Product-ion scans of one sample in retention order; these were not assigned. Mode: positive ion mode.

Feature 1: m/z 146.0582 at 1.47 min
m/z,Intensity
84.9595,0.106
88.0233,0.084
99.0418,0.066
100.0756,0.046
122.0193,0.132
128.0540,0.137
128.9701,0.055
129.0614,0.055
143.0470,0.060
146.0604,1.000

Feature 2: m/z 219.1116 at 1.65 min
m/z,Intensity
90.0536,1.000
91.0856,0.247
98.0246,0.279
116.0504,0.266
132.0975,0.228
156.1315,0.260
184.0963,0.930
194.9452,0.190
202.1090,0.627
217.1043,0.285

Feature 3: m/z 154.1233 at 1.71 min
m/z,Intensity
113.9628,0.091
131.9721,0.069
135.0637,0.091
136.9299,0.077
154.1222,1.000

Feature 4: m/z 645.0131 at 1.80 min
m/z,Intensity
107.9632,1.000
224.9836,0.585
325.9904,0.781
379.1643,0.659
412.0336,0.585
421.4938,0.756
435.2481,0.561
531.0893,0.732
554.9248,0.585
645.0115,0.683

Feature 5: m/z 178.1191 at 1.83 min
m/z,Intensity
119.0497,0.349
131.9776,0.042
134.9736,0.064
135.0319,0.039
137.0708,0.037
149.0463,0.046
150.0116,0.051
151.0748,0.064
165.0510,0.055
178.1221,1.000

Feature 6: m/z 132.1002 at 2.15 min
m/z,Intensity
86.0965,1.000
87.0974,0.084
90.9464,0.157

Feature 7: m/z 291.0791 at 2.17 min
m/z,Intensity
85.1003,0.124
177.0445,0.146
185.1900,0.099
195.0510,0.161
231.0914,0.149
232.0831,0.155
267.1013,0.099
273.0482,0.127
289.0890,1.000
291.0749,0.762

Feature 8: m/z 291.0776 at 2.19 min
m/z,Intensity
79.0542,0.082
177.0437,0.094
189.0821,0.084
221.0730,0.106
251.0829,0.118
255.0535,0.108
265.0954,0.236
275.2585,0.108
289.0900,1.000
291.0782,0.537

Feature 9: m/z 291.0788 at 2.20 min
m/z,Intensity
201.0970,0.049
207.0524,0.055
215.0051,0.045
243.0746,0.048
253.9745,0.061
267.0835,0.054
288.9671,0.042
289.0877,1.000
291.0764,0.227

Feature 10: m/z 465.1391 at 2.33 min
m/z,Intensity
147.1157,0.101
178.9568,0.104
193.1079,0.101
208.0253,0.107
285.0436,0.098
287.1475,0.107
360.2543,0.113
385.9814,0.098
431.2188,0.101
465.1387,1.000

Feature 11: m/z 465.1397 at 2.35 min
m/z,Intensity
114.0857,0.086
129.1052,0.098
201.0423,0.075
213.1279,0.098
315.8204,0.103
371.0340,0.140
383.2626,0.089
385.0518,0.077
432.1006,0.082
465.1364,1.000

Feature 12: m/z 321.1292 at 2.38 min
m/z,Intensity
261.1312,0.134
319.1353,1.000

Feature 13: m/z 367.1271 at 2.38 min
m/z,Intensity
145.0198,0.050
207.0499,0.107
233.0732,0.050
248.0503,0.049
251.0806,0.188
277.0900,0.121
279.2792,0.049
305.1710,0.047
321.1225,1.000
322.1240,0.125

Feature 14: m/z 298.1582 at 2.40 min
m/z,Intensity
89.0590,0.365
103.0381,0.094
133.0861,0.295
177.1111,0.143
283.1752,1.000

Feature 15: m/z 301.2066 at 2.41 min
m/z,Intensity
89.0588,0.278
133.0856,0.272
177.1124,0.130
283.1754,1.000
284.1780,0.125

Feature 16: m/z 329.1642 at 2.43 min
m/z,Intensity
103.0384,0.853
103.0744,0.146
147.0666,0.141
163.0951,0.147
191.0911,0.313
235.1171,0.108
265.1281,1.000
266.1298,0.125
311.1331,0.761
312.1400,0.110

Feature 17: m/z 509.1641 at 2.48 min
m/z,Intensity
122.0707,0.086
244.0331,0.127
244.9317,0.096
263.0092,0.102
266.9763,0.108
317.1729,0.166
323.2411,0.089
441.9280,0.092
462.0775,0.096
509.1664,1.000

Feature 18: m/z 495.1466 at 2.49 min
m/z,Intensity
147.1032,0.081
150.0926,0.077
174.2211,0.081
223.1150,0.079
257.1040,0.107
297.1468,0.102
319.1538,0.079
427.1762,0.097
493.2299,0.204
495.1481,1.000

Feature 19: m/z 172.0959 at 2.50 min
m/z,Intensity
119.9392,0.113
122.0083,0.110
126.0891,0.317
127.0874,0.136
130.0083,0.126
137.0887,0.120
150.0145,0.382
160.0583,0.126
161.0429,0.113
172.0981,1.000

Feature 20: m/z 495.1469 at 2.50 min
m/z,Intensity
107.0667,0.087
158.1689,0.110
178.1191,0.080
209.0122,0.092
225.1329,0.085
237.0632,0.090
375.1942,0.122
376.1960,0.077
437.8999,0.087
495.1451,1.000

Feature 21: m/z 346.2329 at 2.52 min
m/z,Intensity
89.0589,0.371
133.0860,0.467
177.1120,0.204
221.1389,0.044
327.2015,1.000
328.2046,0.256
344.2256,0.072

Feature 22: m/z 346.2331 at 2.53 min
m/z,Intensity
89.0590,0.420
133.0857,0.435
177.1119,0.148
221.1375,0.045
327.2015,1.000
328.2046,0.267
344.2274,0.067

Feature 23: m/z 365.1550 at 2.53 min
m/z,Intensity
151.0995,0.041
199.1716,0.041
252.0878,0.040
277.0918,0.053
305.1610,0.232
306.1673,0.057
306.8029,0.048
363.1634,1.000
365.1589,0.952

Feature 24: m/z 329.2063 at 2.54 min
m/z,Intensity
89.0591,0.860
90.0625,0.075
133.0858,1.000
134.0875,0.059
177.1118,0.498
178.1150,0.085
221.1391,0.098
239.1501,0.075
283.1761,0.091
327.2002,0.823

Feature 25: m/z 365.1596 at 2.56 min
m/z,Intensity
305.1577,0.113
363.1624,1.000
365.1627,0.081

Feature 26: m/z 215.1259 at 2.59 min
m/z,Intensity
84.9631,0.080
116.0388,0.087
133.9358,0.073
137.0938,0.066
146.0924,0.078
158.9259,0.066
168.0823,0.111
181.1436,0.068
193.0294,0.099
215.1258,1.000

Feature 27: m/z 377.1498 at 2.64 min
m/z,Intensity
99.0430,0.015
172.0873,0.061
198.0688,0.029
216.0771,0.028
243.0874,0.249
244.0906,0.036
319.1360,0.017
359.1294,0.018
360.1425,0.014
377.1455,1.000

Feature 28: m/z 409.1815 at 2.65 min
m/z,Intensity
141.1262,0.031
186.0560,0.029
208.0555,0.033
273.1579,0.030
325.1301,0.029
346.2615,0.034
349.1841,0.039
353.0271,0.031
407.1876,0.143
409.1826,1.000

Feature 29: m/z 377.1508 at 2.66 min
m/z,Intensity
172.0876,0.047
173.0908,0.026
198.0642,0.031
200.0812,0.029
216.0743,0.033
243.0872,0.292
244.0938,0.035
377.1453,1.000

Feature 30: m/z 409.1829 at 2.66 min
m/z,Intensity
349.1819,0.092
407.1888,1.000
409.1870,0.167

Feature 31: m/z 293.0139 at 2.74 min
m/z,Intensity
107.0675,0.096
131.0508,0.105
193.1402,0.121
202.1368,0.072
203.0911,0.121
218.9174,0.078
228.0730,0.081
258.0610,0.081
272.0444,0.087
293.0100,1.000

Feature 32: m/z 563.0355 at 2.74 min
m/z,Intensity
179.0765,0.043
265.0495,0.055
292.9664,0.046
293.0133,1.000
294.0208,0.175
295.0051,0.128
312.0408,0.078
416.2589,0.058
469.1041,0.047
561.2427,0.044

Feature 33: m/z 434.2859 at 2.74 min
m/z,Intensity
89.0589,0.364
133.0858,0.374
177.1122,0.190
221.1382,0.050
415.2534,1.000
416.2566,0.234
417.2570,0.047
432.2807,0.311

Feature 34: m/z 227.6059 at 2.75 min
m/z,Intensity
161.0633,0.400
163.0284,0.197
181.0370,0.313
183.0795,1.000
189.0426,0.228
199.0861,0.128
205.0911,0.794
207.0530,0.338
207.7783,0.109
225.0657,0.303

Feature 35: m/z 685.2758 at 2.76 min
m/z,Intensity
89.0585,0.130
133.0871,0.272
298.1031,0.088
316.9984,0.102
415.2555,1.000
416.2559,0.295
481.2613,0.085
518.0350,0.097
667.2404,0.085
683.3113,0.085

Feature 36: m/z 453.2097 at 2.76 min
m/z,Intensity
393.2130,0.115
451.2152,1.000
453.2104,0.296

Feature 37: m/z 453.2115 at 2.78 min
m/z,Intensity
393.2088,0.137
451.2149,1.000
453.2162,0.092

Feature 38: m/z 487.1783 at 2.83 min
m/z,Intensity
133.0889,0.120
142.0455,0.086
175.0628,0.120
207.0391,0.091
313.0632,0.091
313.1373,0.091
386.2029,0.099
429.1740,0.227
485.2757,0.102
487.1765,1.000

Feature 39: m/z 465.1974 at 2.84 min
m/z,Intensity
103.0368,0.031
179.1118,0.017
306.9863,0.013
339.1966,0.015
349.1857,0.041
350.1843,0.017
407.1917,0.127
408.2021,0.018
462.2831,0.047
465.1952,1.000

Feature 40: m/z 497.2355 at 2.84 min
m/z,Intensity
155.0691,0.038
224.9330,0.034
261.1139,0.026
335.0679,0.029
454.0879,0.036
470.1181,0.037
494.6827,0.041
495.1248,0.026
495.2484,0.072
497.2345,1.000

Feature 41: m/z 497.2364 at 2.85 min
m/z,Intensity
146.0107,0.031
169.2038,0.033
220.0694,0.027
375.2032,0.027
437.2339,0.075
438.2371,0.047
451.0636,0.027
495.2430,0.669
497.2349,1.000

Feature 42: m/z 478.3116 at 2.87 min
m/z,Intensity
89.0590,0.294
133.0856,0.363
177.1124,0.199
221.1388,0.070
459.2802,1.000
460.2841,0.239
461.2843,0.051
476.3065,0.562

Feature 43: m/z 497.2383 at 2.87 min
m/z,Intensity
437.2364,0.120
495.2413,1.000
497.2421,0.112

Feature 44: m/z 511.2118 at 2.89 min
m/z,Intensity
393.2129,0.047
451.2111,0.168
509.2202,1.000
511.2189,0.191

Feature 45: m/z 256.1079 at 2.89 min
m/z,Intensity
129.0693,0.082
147.0424,0.124
159.0465,0.102
161.0658,0.129
183.0772,0.096
205.0859,0.132
206.0865,0.118
207.0583,0.096
227.1007,0.088
256.1078,1.000

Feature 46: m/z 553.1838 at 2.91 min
m/z,Intensity
191.0268,0.060
239.0542,0.058
280.0447,0.060
285.1110,0.054
319.0763,0.058
357.1806,0.054
429.1787,0.074
491.0541,0.060
537.2117,0.079
553.1842,1.000

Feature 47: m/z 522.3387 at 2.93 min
m/z,Intensity
89.0591,0.272
133.0858,0.342
177.1124,0.186
221.1381,0.061
265.1650,0.041
503.3066,1.000
504.3108,0.252
505.3113,0.055
520.3329,0.987
522.3380,0.053

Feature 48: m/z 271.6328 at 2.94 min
m/z,Intensity
139.0517,0.236
156.0104,0.158
161.0632,0.273
183.0778,0.231
189.0432,0.402
207.0535,0.480
227.1066,0.987
233.0713,0.117
249.1186,1.000
251.0806,0.514

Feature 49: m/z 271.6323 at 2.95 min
m/z,Intensity
145.0174,0.159
161.0649,0.311
163.0283,0.145
205.0932,0.190
207.0523,0.288
227.1056,0.403
233.0699,0.417
249.1166,1.000
251.0787,0.297
259.0857,0.159

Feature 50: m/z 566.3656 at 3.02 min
m/z,Intensity
89.0591,0.203
133.0854,0.247
177.1121,0.125
547.3324,0.648
548.3349,0.171
549.3369,0.041
564.3588,1.000
566.3647,0.069

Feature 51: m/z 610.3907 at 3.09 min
m/z,Intensity
89.0591,0.181
133.0856,0.223
177.1118,0.094
591.3584,0.439
592.3619,0.128
608.3854,1.000
610.3903,0.079

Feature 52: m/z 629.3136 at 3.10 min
m/z,Intensity
137.0582,0.031
293.1518,0.031
338.1517,0.027
432.0502,0.026
451.2390,0.025
474.0991,0.030
569.3178,0.034
581.2156,0.028
627.3172,0.165
629.3146,1.000

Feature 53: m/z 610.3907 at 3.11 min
m/z,Intensity
89.0591,0.160
133.0856,0.192
177.1120,0.104
591.3581,0.451
592.3621,0.123
608.3854,1.000
610.3911,0.068

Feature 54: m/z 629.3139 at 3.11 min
m/z,Intensity
569.3102,0.155
570.3225,0.049
627.3204,1.000
629.3154,0.320

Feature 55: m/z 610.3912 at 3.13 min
m/z,Intensity
89.0589,0.280
133.0855,0.271
177.1124,0.111
591.3589,0.433
592.3619,0.104
608.3852,1.000
610.3940,0.064

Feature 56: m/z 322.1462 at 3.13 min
m/z,Intensity
89.0583,0.154
139.0545,0.144
168.0543,0.144
176.0312,0.138
207.0548,0.189
221.1474,0.163
247.0993,0.205
300.1416,0.157
311.9671,0.138
322.1446,1.000

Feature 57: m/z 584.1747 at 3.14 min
m/z,Intensity
137.0604,0.188
163.0786,0.157
165.0171,0.427
439.1412,0.132
465.1162,0.136
467.1345,0.159
477.1149,0.205
478.1385,0.129
495.1293,1.000
496.1287,0.141

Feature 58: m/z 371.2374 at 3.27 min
m/z,Intensity
80.0547,0.091
89.0591,1.000
102.0671,0.113
124.0790,0.134
133.0858,0.717
155.1013,0.133
177.1125,0.444
199.1265,0.101
221.1397,0.161
362.2230,0.154

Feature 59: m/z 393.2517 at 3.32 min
m/z,Intensity
89.0588,1.000
133.0853,0.937
144.0753,0.114
155.0988,0.270
177.1120,0.677
199.1261,0.238
221.1401,0.285
243.1487,0.123
265.1652,0.138
384.2360,0.158

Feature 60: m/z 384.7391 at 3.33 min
m/z,Intensity
80.0533,0.142
87.0430,0.108
89.0588,1.000
102.0676,0.204
124.0810,0.208
133.0858,0.890
155.0984,0.182
177.1124,0.517
199.1270,0.160
221.1398,0.137

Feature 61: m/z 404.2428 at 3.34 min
m/z,Intensity
89.0591,1.000
133.0851,0.843
166.0907,0.720
177.1112,0.489
188.1023,0.589
210.1180,0.566
232.1304,0.409
254.1420,0.300
384.7411,0.311
395.2237,0.657

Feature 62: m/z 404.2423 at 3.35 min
m/z,Intensity
89.0589,1.000
133.0851,0.876
144.0785,0.255
177.1123,0.512
188.1031,0.372
210.1164,0.469
232.1288,0.252
384.7380,0.399
395.2272,0.837
395.7333,0.331

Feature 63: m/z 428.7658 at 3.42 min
m/z,Intensity
80.0542,0.198
87.0438,0.173
89.0588,0.879
102.0679,0.152
103.0378,0.210
133.0849,1.000
155.0999,0.330
177.1122,0.613
199.1241,0.174
221.1396,0.228

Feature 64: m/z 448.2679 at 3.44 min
m/z,Intensity
89.0593,0.887
133.0852,1.000
144.0782,0.187
177.1124,0.553
188.1033,0.299
210.1179,0.239
428.7625,0.341
437.2749,0.199
439.2533,0.545
439.7543,0.312

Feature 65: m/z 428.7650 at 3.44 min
m/z,Intensity
89.0593,1.000
102.0681,0.161
103.0376,0.133
124.0806,0.149
133.0847,0.969
146.0943,0.194
155.0994,0.218
177.1113,0.559
199.1223,0.133
221.1387,0.166

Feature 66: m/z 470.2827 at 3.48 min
m/z,Intensity
89.0589,1.000
133.0852,0.960
166.0902,0.304
177.1126,0.497
188.1030,0.193
199.1251,0.186
210.1159,0.222
221.1421,0.169
450.7758,0.173
461.2683,0.476

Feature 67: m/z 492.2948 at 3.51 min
m/z,Intensity
89.0588,0.840
133.0853,1.000
166.0886,0.179
177.1117,0.483
188.1024,0.247
221.1402,0.302
472.2924,0.233
480.8047,0.371
483.2790,0.541
483.7830,0.241

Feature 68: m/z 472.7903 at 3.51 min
m/z,Intensity
89.0588,0.917
102.0673,0.215
124.0816,0.140
133.0855,1.000
155.0980,0.253
177.1125,0.619
188.1017,0.103
199.1253,0.245
221.1392,0.277
465.7737,0.104

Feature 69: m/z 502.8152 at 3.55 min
m/z,Intensity
89.0591,0.918
133.0863,1.000
155.1005,0.101
166.0904,0.170
177.1133,0.547
199.1258,0.190
221.1391,0.398
243.1531,0.183
265.1641,0.146
501.2617,0.134

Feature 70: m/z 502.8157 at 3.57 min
m/z,Intensity
89.0590,0.984
102.0678,0.144
133.0854,1.000
166.0897,0.153
177.1125,0.612
199.1249,0.219
221.1387,0.485
243.1517,0.154
494.3012,0.115
501.2624,0.146

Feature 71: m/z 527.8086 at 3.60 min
m/z,Intensity
89.0591,0.891
124.0815,0.129
133.0853,1.000
166.0902,0.161
177.1117,0.542
188.1047,0.114
199.1261,0.219
210.1170,0.135
221.1358,0.261
254.1432,0.137

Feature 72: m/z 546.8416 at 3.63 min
m/z,Intensity
89.0591,0.993
133.0859,1.000
177.1137,0.540
199.1264,0.151
221.1377,0.262
232.1322,0.123
243.1524,0.199
538.3289,0.117
545.2897,0.143
546.8444,0.111

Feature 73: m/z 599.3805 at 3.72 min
m/z,Intensity
89.0587,0.530
133.0863,1.000
177.1135,0.694
221.1399,0.219
582.3521,0.223
590.8714,0.785
591.3729,0.528
593.3475,0.360
593.8488,0.278
599.3817,0.660

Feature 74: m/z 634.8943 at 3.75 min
m/z,Intensity
89.0589,0.722
124.0813,0.130
133.0852,1.000
177.1123,0.621
199.1264,0.196
221.1371,0.316
243.1519,0.123
626.3807,0.133
633.3362,0.142
634.8931,0.280

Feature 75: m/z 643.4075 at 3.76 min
m/z,Intensity
89.0588,0.497
133.0857,0.649
177.1117,0.342
221.1381,0.137
634.8948,0.597
635.3969,0.476
635.8967,0.182
637.3693,0.227
637.8718,0.114
643.4082,1.000

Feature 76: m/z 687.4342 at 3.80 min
m/z,Intensity
89.0593,0.474
133.0853,0.538
177.1118,0.179
221.1396,0.172
678.9205,0.428
679.4257,0.314
679.9246,0.115
681.4105,0.186
681.8992,0.113
687.4357,1.000

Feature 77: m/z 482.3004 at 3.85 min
m/z,Intensity
87.0424,0.169
89.0587,1.000
102.0675,0.183
124.0810,0.198
133.0858,0.932
155.0997,0.326
166.0904,0.186
177.1124,0.716
188.1035,0.185
221.1377,0.312

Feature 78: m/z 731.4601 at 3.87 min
m/z,Intensity
89.0602,0.538
124.0806,0.119
133.0848,0.655
146.0945,0.114
177.1103,0.217
295.6940,0.109
722.9526,0.479
723.4542,0.325
725.4227,0.108
731.4620,1.000

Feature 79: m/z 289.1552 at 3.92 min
m/z,Intensity
117.0582,0.063
146.0588,0.219
155.0194,0.064
159.0907,0.448
171.0118,0.115
188.0707,1.000
189.0776,0.127
205.0946,0.716
206.0992,0.168
289.1512,0.179

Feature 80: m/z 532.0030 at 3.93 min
m/z,Intensity
80.0545,0.191
89.0591,0.934
133.0861,1.000
144.0779,0.167
155.1005,0.334
166.0910,0.287
177.1130,0.724
199.1258,0.210
221.1374,0.278
243.1547,0.230

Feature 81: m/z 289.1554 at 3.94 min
m/z,Intensity
132.0756,0.061
146.0588,0.129
159.0922,0.567
188.0706,1.000
189.0724,0.121
190.0781,0.075
205.0969,0.707
206.0984,0.185
223.1147,0.069
271.1373,0.070

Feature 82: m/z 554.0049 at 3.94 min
m/z,Intensity
89.0586,0.874
124.0823,0.236
133.0859,1.000
144.0779,0.198
155.0992,0.273
177.1122,0.843
188.1037,0.198
221.1377,0.486
232.1324,0.195
265.1628,0.233

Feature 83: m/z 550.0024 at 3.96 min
m/z,Intensity
80.0535,0.178
89.0586,0.714
124.0827,0.147
133.0858,1.000
146.0930,0.136
155.1006,0.150
168.1084,0.120
177.1118,0.533
199.1268,0.173
221.1399,0.398

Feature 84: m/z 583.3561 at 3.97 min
m/z,Intensity
89.0596,1.000
102.0679,0.203
124.0801,0.208
133.0864,0.875
155.0981,0.199
166.0924,0.178
177.1119,0.711
221.1388,0.341
265.1642,0.162
576.3626,0.172

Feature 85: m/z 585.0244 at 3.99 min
m/z,Intensity
87.0434,0.162
89.0589,0.874
133.0853,1.000
144.0763,0.150
177.1127,0.521
199.1251,0.221
210.1180,0.198
221.1383,0.430
243.1497,0.270
583.3576,0.142

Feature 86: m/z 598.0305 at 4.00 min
m/z,Intensity
89.0590,0.954
102.0685,0.266
124.0770,0.164
133.0857,1.000
146.0953,0.156
177.1112,0.604
188.1061,0.176
199.1246,0.196
221.1393,0.333
243.1508,0.214

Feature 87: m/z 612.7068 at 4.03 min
m/z,Intensity
89.0590,0.652
124.0794,0.129
133.0864,1.000
155.1005,0.134
175.0941,0.146
177.1109,0.261
199.1195,0.151
221.1383,0.235
243.1486,0.182
609.3646,0.144

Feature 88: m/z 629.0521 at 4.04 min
m/z,Intensity
89.0584,0.735
102.0668,0.267
133.0853,1.000
166.0915,0.216
177.1128,0.648
188.1034,0.218
199.1267,0.491
221.1393,0.324
621.7089,0.304
627.3846,0.299

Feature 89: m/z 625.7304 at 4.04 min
m/z,Intensity
89.0582,0.136
133.0855,0.230
155.0964,0.072
177.1126,0.169
245.9385,0.073
246.9223,0.067
540.0021,0.081
622.0269,1.000
623.0328,0.440
624.0323,0.088

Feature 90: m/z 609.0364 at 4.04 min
m/z,Intensity
89.0586,0.935
102.0684,0.438
124.0778,0.374
133.0871,1.000
146.0952,0.296
175.0946,0.150
177.1108,0.576
199.1267,0.142
221.1407,0.641
232.1271,0.180

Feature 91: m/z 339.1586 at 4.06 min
m/z,Intensity
99.0435,0.122
105.0731,0.089
133.0666,0.066
171.1384,0.128
227.1027,0.083
249.9778,0.070
261.0068,0.072
337.1632,0.093
337.2055,0.114
339.1558,1.000

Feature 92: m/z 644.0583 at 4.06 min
m/z,Intensity
89.0589,0.941
102.0684,0.179
117.0882,0.201
133.0847,1.000
155.1010,0.224
177.1100,0.732
178.1159,0.257
232.1347,0.204
243.1521,0.215
642.0472,0.221

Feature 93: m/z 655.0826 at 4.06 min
m/z,Intensity
89.0590,0.965
133.0866,1.000
164.1031,0.152
175.0930,0.164
177.1123,0.471
188.1042,0.249
221.1337,0.166
265.1605,0.162
649.7433,0.162
651.3961,0.328

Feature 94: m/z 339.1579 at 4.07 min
m/z,Intensity
81.0688,0.097
105.0164,0.103
163.1141,0.085
231.0782,0.083
237.1501,0.094
239.0677,0.090
243.0579,0.074
281.1321,0.085
334.0405,0.074
339.1589,1.000

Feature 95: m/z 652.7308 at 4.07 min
m/z,Intensity
89.0590,0.948
124.0812,0.303
133.0833,1.000
144.0812,0.138
159.1008,0.149
177.1113,0.211
188.1043,0.149
210.1161,0.169
221.1380,0.289
265.1623,0.125

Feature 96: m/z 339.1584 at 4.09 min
m/z,Intensity
117.0701,0.174
168.1144,0.125
201.0896,0.104
251.1716,0.112
255.2148,0.120
267.1584,0.114
316.1278,0.125
320.1713,0.106
337.1593,0.117
339.1571,1.000

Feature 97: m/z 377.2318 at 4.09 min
m/z,Intensity
121.1014,0.080
157.1019,0.062
179.1087,0.064
289.0481,0.076
289.1368,0.064
319.8548,0.066
341.2496,0.064
356.1549,0.082
375.2193,0.159
377.2284,1.000

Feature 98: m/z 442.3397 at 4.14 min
m/z,Intensity
89.0591,0.205
117.0910,0.469
133.0904,0.312
166.0895,0.175
175.1332,0.425
233.1740,0.212
251.1812,0.168
425.3107,1.000
426.3137,0.277
442.3401,0.353

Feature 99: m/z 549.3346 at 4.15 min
m/z,Intensity
89.0586,1.000
117.0909,0.251
124.0811,0.396
131.0683,0.264
133.0849,0.998
155.0963,0.194
177.1122,0.607
199.1220,0.261
243.1474,0.192
384.7601,0.164

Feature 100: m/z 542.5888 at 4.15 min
m/z,Intensity
80.0549,0.305
89.0589,0.712
102.0669,0.322
124.0812,0.244
133.0869,0.506
146.0950,0.267
177.1116,1.000
178.1138,0.284
199.1263,0.489
221.1406,0.396

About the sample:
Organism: Homo sapiens
Mass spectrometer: maXis
Preparation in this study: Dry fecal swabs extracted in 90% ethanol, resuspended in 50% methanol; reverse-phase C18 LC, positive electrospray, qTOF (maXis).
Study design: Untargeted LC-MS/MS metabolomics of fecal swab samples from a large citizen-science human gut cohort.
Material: feces
Extract: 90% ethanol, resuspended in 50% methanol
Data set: AmericanGut3K dataset
Tags: Fecal
